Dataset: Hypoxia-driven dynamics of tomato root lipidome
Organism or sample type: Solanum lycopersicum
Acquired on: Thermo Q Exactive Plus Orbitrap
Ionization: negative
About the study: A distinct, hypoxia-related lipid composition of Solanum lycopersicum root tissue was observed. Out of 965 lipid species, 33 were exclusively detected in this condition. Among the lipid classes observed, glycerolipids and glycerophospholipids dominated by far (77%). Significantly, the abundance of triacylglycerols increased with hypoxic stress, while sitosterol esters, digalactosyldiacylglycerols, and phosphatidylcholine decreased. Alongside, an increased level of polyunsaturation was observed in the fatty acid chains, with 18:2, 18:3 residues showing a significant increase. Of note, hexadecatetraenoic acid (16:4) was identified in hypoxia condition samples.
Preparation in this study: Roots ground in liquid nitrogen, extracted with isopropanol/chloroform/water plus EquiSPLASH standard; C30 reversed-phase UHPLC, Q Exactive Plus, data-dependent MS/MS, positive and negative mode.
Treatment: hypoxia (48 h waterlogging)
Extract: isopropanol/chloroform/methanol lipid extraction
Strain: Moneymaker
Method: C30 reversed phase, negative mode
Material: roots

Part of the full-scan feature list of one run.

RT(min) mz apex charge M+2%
30.08 546.1916 4.9e4 - -
30.11 161.0446 4.8e4 - -
30.14 425.4002 6.7e4 - -
30.14 339.2541 5.0e4 - -
30.17 103.0386 2.5e5 - -
30.17 416.2276 2.5e5 - -
30.17 162.0187 1.5e5 - -
30.17 495.4785 6.8e4 - -
30.19 481.4628 8.3e4 - -
30.19 453.4316 8.1e4 - -
30.19 369.2427 7.1e4 - -
30.19 115.0023 6.0e4 - -
30.22 138.0185 4.7e5 - -
30.22 112.9724 5.2e4 - -
30.25 523.5096 6.0e4 - -
30.27 193.0346 6.0e4 - -
30.27 187.0605 6.0e4 - -
30.27 351.1968 5.2e4 - -
30.30 215.0094 7.1e4 - -
30.35 325.1845 7.3e4 - -
30.38 196.8107 1.3e5 - -
30.38 339.1999 5.4e4 - -
30.44 112.9463 1.7e5 - -
30.44 422.1856 9.2e4 - -
30.46 311.1689 8.4e4 - -
30.46 201.0762 7.5e4 - -
30.49 371.2245 4.4e5 - -
30.49 113.0228 2.9e5 - -
30.49 152.0343 1.7e5 - -
30.49 313.2388 1.5e5 1 -
30.49 459.2909 7.5e4 - -
30.52 359.1899 3.4e5 1 -
30.52 397.1631 9.7e4 - -
30.54 181.8367 4.9e5 - -
30.54 193.8149 3.1e5 - -
30.54 160.8409 2.3e5 - -
30.54 395.1662 1.5e5 - -
30.54 112.9907 6.3e4 - -
30.54 265.1480 4.9e4 - -
30.57 179.8396 5.3e5 - -
30.57 164.8351 8.8e4 - -
30.57 196.8539 8.8e4 - -
30.57 119.9457 8.1e4 - -
30.57 241.7578 6.3e4 - -
30.60 218.8168 3.0e5 - -
30.60 112.9801 2.4e5 - -
30.60 162.8381 2.3e5 - -
30.60 183.0655 7.6e4 - -
30.60 208.0610 5.1e4 - -
30.62 183.8338 1.8e5 - -
30.62 369.1989 5.6e4 - -
30.68 220.8138 2.7e5 - -
30.68 203.7986 6.5e4 - -
30.70 361.1870 1.2e5 - -
30.73 213.1128 4.8e4 - -
30.76 113.0226 2.6e5 - -
30.76 385.2660 5.9e4 - -
30.76 242.1761 5.3e4 - -
30.79 239.0671 1.1e5 - -
30.81 299.9192 5.2e5 - -
30.84 112.9451 2.2e5 - -
30.84 386.2086 7.7e4 - -
30.87 321.8143 5.0e4 - -
30.89 259.8538 5.2e4 - -
30.97 112.9805 2.7e5 - -
30.97 257.8567 7.8e4 - -
31.00 113.0239 2.0e5 - -
31.03 222.8109 1.0e5 - -
31.03 222.0439 5.3e4 - -
31.08 118.0285 5.6e4 - -
31.11 112.9455 2.3e5 - -
31.11 277.8213 2.3e5 - -
31.11 367.9066 1.8e5 - -
31.11 158.8921 7.9e4 - -
31.14 384.2628 3.5e5 - -
31.14 112.9805 2.5e5 - -
31.14 163.1116 7.6e4 - -
31.14 300.9196 7.4e4 - -
31.14 215.0920 5.0e4 - -
31.16 341.2401 1.7e5 - -
31.16 299.8662 4.9e4 - -
31.19 242.0822 9.7e4 - -
31.27 309.2074 7.8e4 - -
31.30 112.9804 2.5e5 - -
31.30 177.0396 5.4e4 - -
31.41 232.9864 2.4e5 - -
31.43 194.0816 3.7e5 - -
31.43 112.9717 5.4e4 - -
31.46 117.9350 2.5e5 - -
31.51 297.8693 5.4e4 - -
31.57 112.9805 2.7e5 - -
31.59 113.0236 2.8e5 - -
31.59 112.9808 2.7e5 - -
31.59 193.0863 5.5e4 - -
31.59 165.9781 4.8e4 - -
31.65 119.1065 1.3e5 - -
31.73 121.0282 3.6e5 - -
31.73 139.0057 8.4e4 - -
31.73 137.0345 7.1e4 - -
31.78 113.0229 3.2e5 - -
